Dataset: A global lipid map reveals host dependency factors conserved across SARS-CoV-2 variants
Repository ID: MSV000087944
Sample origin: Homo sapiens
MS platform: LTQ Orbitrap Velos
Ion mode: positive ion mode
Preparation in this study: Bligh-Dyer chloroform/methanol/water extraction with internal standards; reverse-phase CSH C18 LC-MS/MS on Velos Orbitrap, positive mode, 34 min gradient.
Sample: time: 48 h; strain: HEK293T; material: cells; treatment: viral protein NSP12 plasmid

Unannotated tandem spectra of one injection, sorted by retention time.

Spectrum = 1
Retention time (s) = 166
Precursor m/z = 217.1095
m/z        Intensity
=====================
83.112     48
111.063    151
141.021    62
155.094    850
173.151    1000
199.162    613
200.132    91

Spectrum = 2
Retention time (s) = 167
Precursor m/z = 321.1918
m/z        Intensity
=====================
100.116    205
142.184    44
176.935    105
193.153    120
198.771    135
219.150    201
223.929    294
234.207    211
241.256    92
260.251    279
261.050    36
277.149    114
293.133    230
294.942    43
303.275    1000
304.275    177

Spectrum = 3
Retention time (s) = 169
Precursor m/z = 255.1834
m/z        Intensity
=====================
69.102     47
81.036     30
100.052    67
130.004    119
135.001    33
163.118    84
170.066    32
172.953    277
184.124    72
187.031    905
197.216    95
199.076    30
210.176    90
213.047    63
219.211    157
223.135    40
225.126    99
237.203    1000
238.218    151

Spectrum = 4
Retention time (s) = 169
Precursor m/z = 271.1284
m/z        Intensity
=====================
128.955    36
163.092    36
169.937    31
200.106    30
201.108    59
240.236    120
243.064    26
271.129    1000

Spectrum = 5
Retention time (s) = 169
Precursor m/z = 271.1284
m/z        Intensity
=====================
105.119    163
137.012    110
143.056    90
155.087    69
158.112    207
164.036    99
168.079    188
188.091    325
189.152    130
200.138    268
211.141    133
229.179    120
239.120    243
243.246    114
253.200    1000
254.253    422

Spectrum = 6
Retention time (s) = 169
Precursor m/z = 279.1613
m/z        Intensity
=====================
128.954    1000
137.998    116
171.013    135
196.942    122
202.995    129
207.052    146
276.249    130
279.160    390

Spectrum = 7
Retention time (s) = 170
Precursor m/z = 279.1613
m/z        Intensity
=====================
93.038     92
128.961    471
133.139    26
149.156    758
177.094    210
181.127    77
193.088    56
195.173    24
203.763    64
205.160    1000
233.124    28
235.069    23
243.251    58
247.177    61
259.816    42
261.204    442

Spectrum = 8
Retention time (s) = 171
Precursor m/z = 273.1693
m/z        Intensity
=====================
70.038     28
147.018    96
172.986    153
175.094    95
202.949    98
212.173    74
215.025    51
230.210    122
231.205    102
245.272    32
255.228    1000
256.281    56

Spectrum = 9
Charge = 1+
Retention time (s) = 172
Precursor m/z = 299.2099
m/z        Intensity
=====================
126.076    35
129.038    59
141.105    93
147.162    70
155.184    562
171.117    83
174.213    70
183.233    20
197.209    152
198.157    1000
199.108    402
210.037    62
225.277    182
228.074    105
229.218    149
231.146    38
239.248    46
241.172    68
243.769    44
256.251    24
257.156    69
263.269    41
268.296    572
269.211    95
281.317    445
282.248    433

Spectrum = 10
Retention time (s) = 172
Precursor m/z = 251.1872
m/z        Intensity
=====================
100.134    30
101.047    40
117.125    1000
120.144    65
128.886    186
135.099    196
137.098    81
154.121    45
159.124    51
161.202    132
175.128    505
193.125    53
209.131    35
215.221    113
217.086    101
223.280    24
233.156    215

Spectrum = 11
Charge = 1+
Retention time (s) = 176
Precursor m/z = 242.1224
m/z        Intensity
=====================
72.078     68
95.119     48
99.999     128
142.167    350
153.079    104
167.098    101
207.227    312
209.930    49
214.196    199
224.238    526
225.183    1000

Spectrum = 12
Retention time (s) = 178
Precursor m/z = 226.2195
m/z        Intensity
=====================
122.014    118
128.131    260
150.187    219
152.180    52
155.205    294
162.191    95
180.206    43
193.171    258
196.137    75
198.197    218
208.169    1000
209.206    379

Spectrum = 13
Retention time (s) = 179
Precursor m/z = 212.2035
m/z        Intensity
=====================
99.137     743
110.111    260
113.130    187
114.153    107
194.133    1000

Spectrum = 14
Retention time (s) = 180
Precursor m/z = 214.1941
m/z        Intensity
=====================
115.129    195
139.017    22
161.209    48
179.164    60
183.114    56
195.224    25
196.186    199
197.162    1000

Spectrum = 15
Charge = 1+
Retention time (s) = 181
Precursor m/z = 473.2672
m/z        Intensity
=====================
128.929    41
137.007    165
143.093    85
151.079    123
193.117    91
207.112    103
211.107    86
237.193    107
257.294    110
269.017    61
309.191    57
324.231    123
357.223    374
375.198    80
379.346    121
383.259    245
388.016    154
391.230    114
399.476    174
413.164    170
415.040    224
416.944    93
423.345    42
427.327    112
428.870    31
431.295    125
443.381    170
455.401    1000
456.412    990

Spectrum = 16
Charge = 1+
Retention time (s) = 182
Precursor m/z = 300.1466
m/z        Intensity
=====================
141.103    92
170.191    202
179.183    53
190.150    168
199.213    62
213.113    51
227.054    61
241.117    69
242.211    98
257.312    35
268.331    968
281.350    87
282.297    1000
283.231    822
284.089    83
289.855    118

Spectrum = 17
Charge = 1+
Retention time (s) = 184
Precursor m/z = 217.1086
m/z        Intensity
=====================
129.107    249
130.151    102
145.160    70
153.072    96
155.117    506
158.150    37
173.172    923
179.216    54
185.194    35
199.209    1000

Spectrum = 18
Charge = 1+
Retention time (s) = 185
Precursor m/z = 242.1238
m/z        Intensity
=====================
70.055     44
86.118     58
179.210    274
201.169    66
207.231    708
224.272    1000
225.116    388

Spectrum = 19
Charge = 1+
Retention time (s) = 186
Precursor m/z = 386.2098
m/z        Intensity
=====================
109.122    94
115.151    161
123.040    68
161.060    29
167.109    87
173.036    181
181.165    126
202.142    116
228.185    174
238.112    81
239.154    159
241.198    138
255.189    114
256.296    65
296.370    494
299.234    126
310.230    131
326.221    135
328.215    436
343.288    190
350.300    606
368.432    1000
369.145    156

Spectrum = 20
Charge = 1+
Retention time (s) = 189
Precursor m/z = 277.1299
m/z        Intensity
=====================
128.934    64
134.148    164
150.931    452
155.098    211
157.176    288
177.158    280
185.209    37
202.159    76
203.144    1000
204.177    101
207.852    231
221.195    310
231.167    412
240.949    131
245.173    293
259.270    931

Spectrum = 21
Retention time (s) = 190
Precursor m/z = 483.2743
m/z        Intensity
=====================
165.865    1000
174.936    724
190.969    842
191.101    743
219.208    763
269.332    957
278.188    863
332.207    945
332.741    913
392.135    812
445.787    808

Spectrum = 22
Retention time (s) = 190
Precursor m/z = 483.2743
m/z        Intensity
=====================
175.161    132
186.033    27
195.056    198
205.242    88
227.123    395
256.228    76
267.173    77
275.073    157
291.159    124
298.305    113
298.994    155
339.416    31
340.128    52
343.191    136
351.383    137
365.335    24
371.276    117
372.258    120
398.145    99
400.811    22
409.373    59
423.135    611
425.148    1000
427.064    224
436.255    43
447.169    308
447.964    143
464.464    77
465.275    790
466.369    426

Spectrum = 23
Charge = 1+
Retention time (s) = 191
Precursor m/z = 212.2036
m/z        Intensity
=====================
72.040     917
100.139    98
112.100    92
128.103    90
136.161    556
138.126    209
141.056    719
142.106    167
153.102    203
154.114    61
155.201    203
169.194    89
176.140    355
180.158    633
194.149    500
195.226    1000

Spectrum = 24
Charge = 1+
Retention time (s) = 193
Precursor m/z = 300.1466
m/z        Intensity
=====================
90.003     91
111.128    181
123.103    32
133.141    98
157.171    60
189.219    79
199.216    53
225.041    62
240.008    68
242.206    94
243.219    58
253.048    89
254.305    187
258.179    93
264.246    170
265.258    60
267.124    84
268.332    1000
269.219    515
271.272    64
282.339    260
283.163    683

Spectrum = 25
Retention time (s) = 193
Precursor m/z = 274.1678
m/z        Intensity
=====================
116.070    101
172.133    1000
172.846    58
181.233    219
185.180    27
198.197    68
200.201    143
204.192    229
206.251    310
239.228    173
242.184    76
243.262    311

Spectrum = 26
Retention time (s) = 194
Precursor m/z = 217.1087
m/z        Intensity
=====================
83.049     75
110.986    148
147.126    120
155.141    696
157.987    48
173.211    1000
175.165    106
199.090    975
199.873    52

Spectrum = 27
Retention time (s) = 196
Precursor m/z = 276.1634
m/z        Intensity
=====================
123.032    38
144.137    179
171.167    108
173.201    37
176.228    70
207.197    31
213.031    50
218.127    1000
234.007    25
248.815    80
259.223    151

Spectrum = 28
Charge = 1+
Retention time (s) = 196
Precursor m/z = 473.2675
m/z        Intensity
=====================
83.035     49
176.119    58
207.053    37
217.078    40
235.060    24
243.201    98
250.275    21
283.169    169
308.113    65
313.215    99
325.005    38
329.335    48
341.110    55
357.093    68
371.241    62
386.201    26
392.354    105
397.353    118
413.081    141
414.962    116
416.281    61
423.416    86
429.338    218
431.112    176
441.205    49
454.954    36
456.254    1000

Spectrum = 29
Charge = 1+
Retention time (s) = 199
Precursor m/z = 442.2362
m/z        Intensity
=====================
111.062    24
147.140    37
168.162    27
193.216    72
203.257    57
228.137    82
241.306    23
269.246    45
270.720    89
283.304    47
284.325    36
292.188    62
296.357    36
298.189    29
303.188    27
316.131    35
355.420    96
370.251    107
378.246    42
382.103    74
383.130    175
384.420    58
399.141    23
406.241    71
407.331    26
423.443    72
425.347    1000

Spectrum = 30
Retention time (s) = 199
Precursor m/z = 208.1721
m/z        Intensity
=====================
92.910     15
112.063    12
206.072    24
208.171    1000

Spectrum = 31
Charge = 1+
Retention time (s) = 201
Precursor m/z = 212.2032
m/z        Intensity
=====================
58.089     116
70.068     91
99.030     212
109.135    61
136.074    344
140.184    288
150.086    38
152.066    355
153.202    182
154.182    178
155.111    68
166.124    141
171.045    76
179.225    198
180.064    86
192.977    27
194.138    1000
195.173    285

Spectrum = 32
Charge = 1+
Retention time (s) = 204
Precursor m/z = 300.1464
m/z        Intensity
=====================
81.105     34
85.064     65
97.125     135
104.037    65
141.044    63
162.064    68
170.077    125
193.161    62
198.184    38
207.247    63
212.126    365
217.027    50
225.115    44
230.163    113
240.220    47
241.175    74
242.239    52
243.169    71
253.209    35
254.220    273
255.088    73
259.108    122
268.323    1000
269.210    159
273.292    140
281.247    31
283.187    790

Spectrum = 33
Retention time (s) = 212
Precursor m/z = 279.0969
m/z        Intensity
=====================
80.962     29
84.046     47
85.104     71
89.020     1000
95.096     144
107.141    93
109.140    93
117.032    29
123.062    62
133.149    344
141.965    161
149.066    448
151.149    131
155.110    143
163.104    78
167.098    302
171.016    29
175.139    167
177.196    686
181.201    238
195.149    969
205.047    775
206.990    102
217.255    143
221.202    37
223.155    97
242.743    44
250.109    124
251.145    60
261.223    689
262.250    100
266.028    40

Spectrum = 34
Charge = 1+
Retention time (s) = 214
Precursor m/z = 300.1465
m/z        Intensity
=====================
105.991    37
133.078    49
142.058    39
169.172    62
171.192    41
179.199    32
240.239    67
242.191    76
254.245    79
272.090    186
281.261    136
283.276    1000

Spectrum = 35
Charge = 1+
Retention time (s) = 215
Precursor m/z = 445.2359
m/z        Intensity
=====================
130.109    31
217.161    31
234.800    37
253.087    60
272.212    33
283.933    42
293.054    100
302.862    75
305.667    26
311.341    75
317.253    29
325.366    21
341.033    235
341.662    22
355.183    21
362.956    555
363.985    54
377.028    57
385.041    189
387.369    83
413.281    66
417.185    45
429.082    1000
433.037    56
435.749    137

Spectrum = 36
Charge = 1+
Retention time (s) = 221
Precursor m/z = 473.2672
m/z        Intensity
=====================
129.123    64
170.066    171
189.028    48
209.204    25
211.131    95
252.083    64
254.999    77
275.337    26
310.101    34
325.029    22
328.248    88
339.089    63
353.672    24
357.204    170
382.459    43
385.449    44
387.989    45
390.995    302
411.049    36
412.895    81
415.172    318
428.885    61
437.159    38
438.281    107
441.431    217
442.337    200
455.150    338
456.398    1000

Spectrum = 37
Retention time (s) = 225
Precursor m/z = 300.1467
m/z        Intensity
=====================
101.931    8
112.986    7
133.837    7
145.100    7
228.901    8
256.773    9
268.266    19
296.811    8
300.146    1000

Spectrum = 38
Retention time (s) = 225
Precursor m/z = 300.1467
m/z        Intensity
=====================
99.028     33
139.141    38
169.104    39
187.050    21
197.934    73
214.267    58
230.085    30
243.170    35
254.250    167
265.282    71
268.294    1000
281.147    321
282.256    553
283.242    572

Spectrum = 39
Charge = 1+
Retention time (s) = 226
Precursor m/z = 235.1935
m/z        Intensity
=====================
89.035     164
133.097    332
151.139    1000

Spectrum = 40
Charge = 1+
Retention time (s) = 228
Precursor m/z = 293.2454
m/z        Intensity
=====================
128.924    181
132.095    60
132.929    121
163.092    59
169.161    76
174.195    46
175.144    51
192.082    74
215.171    114
234.104    44
235.148    553
235.926    139
237.043    1000
239.292    240
265.140    188
275.238    800
276.204    343
